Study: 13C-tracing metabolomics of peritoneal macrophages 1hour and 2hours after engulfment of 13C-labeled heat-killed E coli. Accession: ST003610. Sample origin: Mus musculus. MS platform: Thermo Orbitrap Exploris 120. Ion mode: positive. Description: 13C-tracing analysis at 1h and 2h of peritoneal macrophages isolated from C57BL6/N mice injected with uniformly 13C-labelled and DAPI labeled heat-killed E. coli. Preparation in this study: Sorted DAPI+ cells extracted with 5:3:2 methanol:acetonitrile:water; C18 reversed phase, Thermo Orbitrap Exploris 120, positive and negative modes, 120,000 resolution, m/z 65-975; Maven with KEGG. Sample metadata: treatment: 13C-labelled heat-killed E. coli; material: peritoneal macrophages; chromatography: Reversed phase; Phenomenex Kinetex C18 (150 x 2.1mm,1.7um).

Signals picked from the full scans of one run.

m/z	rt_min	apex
817.593	3.05	5.1e4
876.552	3.05	3.7e4
840.591	3.05	1.1e5
86.729	3.05	9.4e4
788.559	3.05	8.1e4
89.619	3.05	4.7e4
818.567	3.05	3.7e4
395.220	3.06	6.5e4
791.577	3.06	5.3e4
397.216	3.06	3.7e4
743.576	3.06	8.1e4
368.425	3.07	1.2e5
763.599	3.07	7.9e4
576.555	3.07	5.2e4
774.542	3.07	4.4e5
792.554	3.07	2.6e5
560.502	3.07	2.5e5
862.625	3.07	1.9e5
84.510	3.07	1.2e5
520.509	3.07	1.1e5
820.618	3.07	7.5e4
554.573	3.07	7.5e4
83.618	3.07	7.0e4
84.622	3.07	5.6e4
87.401	3.07	4.7e4
689.560	3.07	3.9e4
538.520	3.08	4.4e5
884.608	3.08	1.4e5
344.262	3.08	4.8e4
720.556	3.08	4.4e4
369.428	3.08	3.7e4
126.103	3.09	8.8e5
112.087	3.09	6.2e5
101.071	3.09	5.4e5
99.092	3.09	2.3e5
115.050	3.09	1.4e5
98.072	3.09	1.3e5
108.056	3.09	4.2e4
111.092	3.09	7.1e5
138.103	3.09	3.1e5
140.118	3.09	1.9e5
114.103	3.09	1.7e5
131.082	3.09	1.4e5
100.063	3.09	5.3e4
156.077	3.09	5.3e4
147.067	3.09	4.1e4
98.080	3.09	3.9e4
124.051	3.09	3.7e4
110.522	3.10	5.7e4
133.033	3.11	4.4e4
143.981	3.11	3.7e4
110.522	3.11	5.1e4
129.102	3.12	3.8e4
147.984	3.13	4.6e4
112.520	3.14	1.1e5
713.983	3.15	4.1e4
711.506	3.15	7.3e4
689.492	3.15	6.1e4
175.098	3.16	1.5e5
691.970	3.16	7.1e4
429.373	3.16	6.5e4
214.109	3.16	5.1e4
457.287	3.16	3.7e4
667.479	3.18	1.3e5
669.957	3.18	7.1e4
471.366	3.18	6.6e4
357.147	3.19	5.9e4
628.195	3.19	2.2e5
645.466	3.19	1.5e5
647.944	3.19	1.3e5
656.226	3.19	4.8e4
633.151	3.20	8.5e4
107.061	3.20	1.1e5
159.066	3.20	4.1e4
625.931	3.20	1.3e5
628.409	3.20	4.5e4
128.118	3.21	8.6e5
87.092	3.21	7.6e5
99.092	3.21	2.7e5
140.118	3.21	2.3e5
611.185	3.21	2.1e5
623.453	3.21	1.7e5
114.103	3.21	1.4e5
125.107	3.21	1.3e5
142.134	3.21	8.5e4
112.095	3.21	4.6e4
554.463	3.21	3.9e4
610.184	3.22	4.0e5
172.115	3.22	2.2e5
471.105	3.22	1.1e5
473.103	3.22	6.4e4
204.088	3.22	5.1e4
601.440	3.23	2.2e5
603.918	3.23	1.6e5
612.181	3.23	1.4e5
112.520	3.23	1.1e5
138.103	3.24	4.1e5
131.082	3.24	1.6e5
156.150	3.24	3.7e4
581.904	3.24	1.6e5
110.522	3.24	6.0e4
613.182	3.24	6.0e4
584.382	3.24	4.5e4
579.427	3.24	2.0e5
353.230	3.24	3.8e4
466.410	3.25	3.6e4
112.520	3.25	1.3e5
831.572	3.25	4.3e4
427.339	3.25	4.1e4
557.414	3.26	2.2e5
559.891	3.26	2.0e5
840.590	3.26	8.8e4
562.369	3.26	3.9e4
524.371	3.26	3.9e4
808.585	3.26	7.2e5
828.552	3.26	2.7e5
565.426	3.26	5.4e4
815.577	3.26	4.5e4
858.599	3.26	4.3e4
856.478	3.26	3.7e4
537.878	3.27	2.0e5
856.583	3.27	4.0e4
404.236	3.27	4.0e4
175.098	3.28	2.1e5
833.587	3.28	1.4e5
814.574	3.28	9.1e4
216.124	3.28	7.9e4
174.077	3.28	5.9e4
214.109	3.28	5.6e4
243.135	3.28	5.5e4
191.093	3.28	5.0e4
540.356	3.28	5.0e4
208.119	3.28	4.1e4
227.104	3.28	4.1e4
162.090	3.28	4.0e4
186.077	3.28	3.9e4
220.119	3.28	3.9e4
183.088	3.28	3.6e4
535.400	3.28	2.1e5
169.108	3.28	6.5e4
214.141	3.28	4.7e4
538.380	3.29	1.1e5
168.150	3.29	4.8e4
144.113	3.29	4.7e4
156.113	3.29	4.6e4
284.295	3.29	1.3e5
788.559	3.29	6.1e4
427.267	3.29	4.6e4
203.086	3.29	3.6e4
513.387	3.29	2.3e5
140.068	3.29	1.5e5
515.865	3.30	2.1e5
518.343	3.30	4.5e4
443.205	3.30	4.2e4
491.374	3.31	1.8e5
493.852	3.32	2.0e5
496.329	3.32	4.3e4
175.098	3.32	1.5e5
182.140	3.32	4.9e4
249.182	3.32	4.5e4
474.316	3.33	4.7e4
96.068	3.33	1.0e5
469.361	3.33	9.9e4
371.163	3.33	8.4e4
120.026	3.33	3.8e4
139.074	3.33	3.7e4
471.839	3.34	1.5e5
98.072	3.34	1.4e5
206.104	3.34	3.8e4
84.056	3.34	3.9e4
525.359	3.34	3.7e4
487.231	3.35	5.3e4
544.118	3.35	3.6e4
539.162	3.35	4.4e5
541.121	3.35	3.8e5
112.520	3.36	1.3e5
449.825	3.36	6.0e4
105.043	3.36	3.7e4
519.139	3.36	1.1e5
234.171	3.36	5.3e4
109.023	3.36	3.7e4
543.118	3.37	1.0e5
675.424	3.37	8.8e4
698.500	3.37	8.8e4
557.095	3.37	4.7e4
230.140	3.37	4.0e4
844.519	3.37	3.8e4
670.469	3.37	8.6e4
564.197	3.38	2.1e5
70.048	3.38	4.0e4
832.636	3.38	3.7e4
171.160	3.39	5.2e4
134.071	3.40	8.0e4
117.066	3.40	4.9e4
100.040	3.40	4.5e4
141.066	3.40	4.2e4
143.082	3.40	4.0e4
125.084	3.40	3.7e4
214.109	3.40	5.4e4
249.182	3.40	4.6e4
